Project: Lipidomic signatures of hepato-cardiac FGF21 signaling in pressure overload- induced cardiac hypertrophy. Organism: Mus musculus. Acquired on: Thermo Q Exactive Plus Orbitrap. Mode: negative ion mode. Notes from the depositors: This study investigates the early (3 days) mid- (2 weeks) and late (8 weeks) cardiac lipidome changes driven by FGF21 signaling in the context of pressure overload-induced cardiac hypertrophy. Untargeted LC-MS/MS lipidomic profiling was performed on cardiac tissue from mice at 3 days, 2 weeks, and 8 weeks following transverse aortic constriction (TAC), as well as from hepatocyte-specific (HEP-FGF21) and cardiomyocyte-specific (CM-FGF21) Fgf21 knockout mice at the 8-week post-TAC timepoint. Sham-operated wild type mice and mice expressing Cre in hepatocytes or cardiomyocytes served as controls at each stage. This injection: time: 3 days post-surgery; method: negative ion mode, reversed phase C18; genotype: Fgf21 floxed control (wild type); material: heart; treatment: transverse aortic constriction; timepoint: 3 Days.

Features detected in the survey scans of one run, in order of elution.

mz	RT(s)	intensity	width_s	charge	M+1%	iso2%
198.9409	358	7.9e4	12	-	-	-
461.0436	358	7.2e4	39	-	-	-
435.0080	358	7.0e4	37	-	-	-
523.0405	358	6.9e4	28	-	-	-
220.9838	359	7.8e4	118	-	-	-
531.0272	359	6.5e4	62	-	-	-
975.4913	359	2.8e5	12	1	64	28
356.9996	359	9.7e4	21	-	-	-
796.5150	359	9.2e4	10	1	59	-
816.5339	359	8.6e4	12	-	-	-
230.9881	359	8.4e4	7	-	-	-
222.8839	359	7.5e4	3	-	-	-
974.4925	360	2.0e5	9	-	-	-
940.5386	360	1.6e5	9	1	65	-
373.0110	360	1.5e5	102	-	-	-
894.5493	360	1.4e5	9	1	51	-
154.9913	360	9.2e4	101	-	-	-
595.0403	360	7.2e4	42	-	-	-
413.0258	360	6.9e4	24	-	-	-
605.0440	360	6.7e4	45	-	-	-
635.0541	360	6.5e4	34	-	-	-
385.0116	360	8.4e4	99	-	-	-
359.0144	360	6.9e4	13	-	-	-
212.9973	361	1.1e5	12	-	-	-
245.0042	361	9.1e4	8	-	-	-
525.0192	361	7.0e4	45	-	-	-
809.5184	362	7.0e4	18	-	-	-
247.0198	362	6.8e4	15	-	-	-
1068.6699	363	9.3e4	7	1	47	-
230.9876	363	7.4e4	7	-	-	-
557.0255	363	7.4e4	26	-	-	-
252.9905	363	6.8e4	54	-	-	-
808.5512	363	6.6e4	7	-	-	-
713.4967	364	1.6e5	11	-	-	-
897.5510	365	8.0e4	11	-	-	-
473.0052	365	6.4e4	20	-	-	-
339.0089	366	1.1e5	136	-	-	-
359.8462	366	1.1e5	13	-	-	-
204.9886	366	7.8e4	99	-	-	-
212.9973	367	9.6e4	12	-	-	-
789.5777	367	7.8e4	6	-	-	-
832.5513	368	1.7e5	9	1	52	-
287.9039	368	1.6e5	11	-	-	-
869.5563	368	1.1e5	8	-	-	-
192.9885	368	1.1e5	97	-	-	-
961.4533	368	6.6e4	6	-	-	-
397.0118	368	6.6e4	23	-	-	-
878.5835	368	6.5e4	8	-	-	-
199.8502	368	1.9e5	11	-	-	-
776.5246	368	8.9e4	3	1	75	-
268.9857	368	8.1e4	58	-	-	-
591.0282	368	6.6e4	22	-	-	-
230.9882	369	9.4e4	6	-	-	-
784.5511	369	7.5e4	8	-	-	-
358.8485	369	6.5e4	12	-	-	-
245.0041	369	9.3e4	4	-	-	-
1179.7387	369	7.2e4	5	-	-	-
229.8612	370	7.7e4	11	-	-	-
926.5936	371	1.7e5	8	1	58	-
230.9882	371	9.3e4	10	-	-	-
443.0162	371	7.3e4	15	-	-	-
491.3420	371	1.6e5	6	-	-	-
437.0234	371	1.3e5	63	-	-	-
431.0330	371	6.6e4	17	-	-	-
655.0411	371	6.5e4	12	-	-	-
537.3295	372	1.6e5	5	-	-	-
641.3594	372	7.9e4	4	-	-	-
657.0568	372	7.2e4	35	-	-	-
215.8453	373	2.8e5	12	-	-	-
259.9011	373	2.0e5	12	-	-	-
256.9064	373	8.6e4	11	-	-	-
213.9104	373	7.3e4	14	-	-	-
243.9530	373	7.0e4	8	-	-	-
581.0442	373	6.5e4	27	-	-	-
301.9559	373	1.7e5	10	-	-	-
202.8564	373	1.4e5	12	-	-	-
332.8273	373	1.3e5	15	-	-	-
475.0220	373	7.1e4	28	-	-	-
381.0202	373	7.0e4	13	-	-	-
595.0231	373	6.7e4	27	-	-	-
298.8658	373	6.5e4	22	-	-	-
198.8636	374	2.8e5	13	-	-	-
161.9124	374	1.3e5	6	-	-	-
301.0119	374	8.0e4	37	-	-	-
647.0530	374	7.1e4	74	-	-	-
491.0341	374	6.5e4	39	-	-	-
820.5511	375	1.9e5	9	1	46	-
343.8534	375	1.8e5	6	-	-	-
871.4441	375	1.5e5	4	-	-	-
314.8610	375	1.3e5	17	-	-	-
152.9957	375	1.2e5	32	-	-	-
220.8868	375	8.6e4	6	-	-	-
481.0130	375	7.4e4	26	-	-	-
874.4340	376	3.1e5	4	1	43	-
937.4545	376	2.6e5	4	1	55	-
888.4505	376	2.5e5	5	1	71	-
187.9772	376	2.3e5	9	-	-	-
847.5349	376	2.3e5	13	-	-	-
340.8600	376	2.2e5	6	-	-	-
923.4386	376	2.1e5	5	1	47	-
866.5929	376	1.4e5	10	-	-	-
157.8997	376	1.2e5	6	-	-	-
399.0104	376	7.4e4	24	-	-	-
571.0410	376	6.5e4	8	-	-	-
325.1848	377	2.4e5	6	-	-	-
797.5350	377	2.4e5	5	1	63	-
800.5251	377	2.3e5	5	1	54	-
531.3501	377	2.2e5	4	-	-	-
911.4386	377	2.2e5	5	-	-	-
846.5301	377	2.1e5	8	-	-	-
311.1692	377	2.0e5	6	-	-	-
473.2828	377	1.9e5	8	-	-	-
862.4349	377	1.7e5	4	-	-	-
339.2003	377	1.7e5	7	-	-	-
760.4928	377	1.7e5	7	-	-	-
820.5146	377	1.6e5	6	-	-	-
297.1628	377	1.5e5	6	-	-	-
846.5660	377	1.4e5	8	-	-	-
183.9333	377	1.3e5	6	-	-	-
176.9969	377	1.1e5	11	-	-	-
586.2974	377	9.4e4	4	-	-	-
297.1533	377	9.0e4	5	-	-	-
893.4281	377	8.1e4	5	-	-	-
810.5663	377	7.6e4	9	-	-	-
425.0259	377	6.8e4	12	-	-	-
694.4821	378	2.8e5	10	1	61	-
712.4931	378	2.7e5	12	-	-	-
178.9766	378	2.6e5	7	-	-	-
885.5512	378	2.4e5	6	1	60	-
787.5395	378	2.2e5	5	-	-	-
483.2789	378	1.5e5	4	-	-	-
902.5936	378	1.2e5	5	-	-	-
194.9233	378	1.2e5	7	-	-	-
861.5444	378	1.2e5	5	-	-	-
528.2384	378	1.1e5	5	-	-	-
512.2815	378	1.1e5	4	-	-	-
249.9780	378	1.1e5	7	-	-	-
239.0144	378	8.3e4	11	-	-	-
162.8922	379	2.1e5	25	-	-	-
766.5405	379	1.8e5	4	-	-	-
867.5514	379	1.8e5	15	1	60	-
154.9729	379	1.4e5	7	-	-	-
221.0240	379	1.2e5	4	-	-	-
152.9772	379	9.6e4	4	-	-	-
307.0024	379	9.4e4	74	-	-	-
245.0042	379	9.1e4	8	-	-	-
463.0227	379	8.7e4	28	-	-	-
183.0064	379	8.7e4	11	-	-	-
764.5566	379	8.3e4	4	-	-	-
445.0319	379	8.2e4	33	-	-	-
525.0559	379	7.1e4	34	-	-	-
555.0461	379	6.8e4	14	-	-	-
160.8914	380	1.4e5	23	-	-	-
950.4857	380	1.4e5	4	-	-	-
561.0371	380	1.2e5	13	-	-	-
367.0039	380	1.1e5	8	-	-	-
219.0043	380	8.6e4	4	-	-	-
212.9972	380	7.8e4	5	-	-	-
293.1762	381	1.3e5	30	-	-	-
156.8935	381	1.2e5	25	-	-	-
487.0207	381	9.6e4	5	-	-	-
509.0245	381	7.8e4	89	-	-	-
418.9966	381	7.0e4	24	-	-	-
293.0059	381	6.6e4	11	-	-	-
687.5464	381	2.0e5	9	-	-	-
904.5127	381	1.7e5	9	-	-	-
223.0193	381	1.3e5	9	-	-	-
248.9991	381	9.4e4	100	-	-	-
687.5346	382	2.3e5	12	-	-	-
918.5481	382	2.0e5	17	-	-	-
792.5318	382	2.0e5	4	-	-	-
841.5370	382	1.6e5	14	-	-	-
842.5289	382	1.1e5	6	-	-	-
583.0402	382	9.7e4	10	-	-	-
750.5747	382	3.0e5	7	-	-	-
791.5220	382	2.2e5	10	-	-	-
158.8918	382	1.0e5	2	-	-	-
834.5676	383	2.5e5	9	-	-	-
849.7469	383	1.7e5	9	-	-	-
198.9409	383	1.2e5	16	-	-	-
161.8927	383	1.0e5	10	-	-	-
203.9401	383	9.7e4	9	-	-	-
808.5520	383	9.6e4	10	-	-	-
1000.4931	384	2.8e5	13	-	-	-
501.0366	384	1.2e5	15	-	-	-
465.0181	384	1.1e5	58	-	-	-
190.8873	384	8.6e4	23	-	-	-
204.9395	384	1.4e5	22	-	-	-
475.0214	384	1.1e5	10	-	-	-
212.5176	385	9.2e4	6	-	-	-
197.0022	386	1.3e5	20	-	-	-
835.5691	386	1.1e5	8	-	-	-
527.0350	386	1.2e5	3	-	-	-
551.0336	386	1.0e5	22	-	-	-
240.9903	386	8.9e4	13	-	-	-
411.0099	386	6.4e4	10	-	-	-
792.5473	387	1.5e5	5	-	-	-
800.5245	387	1.3e5	7	-	-	-
228.9918	387	7.8e4	12	-	-	-
353.0051	387	7.3e4	8	-	-	-
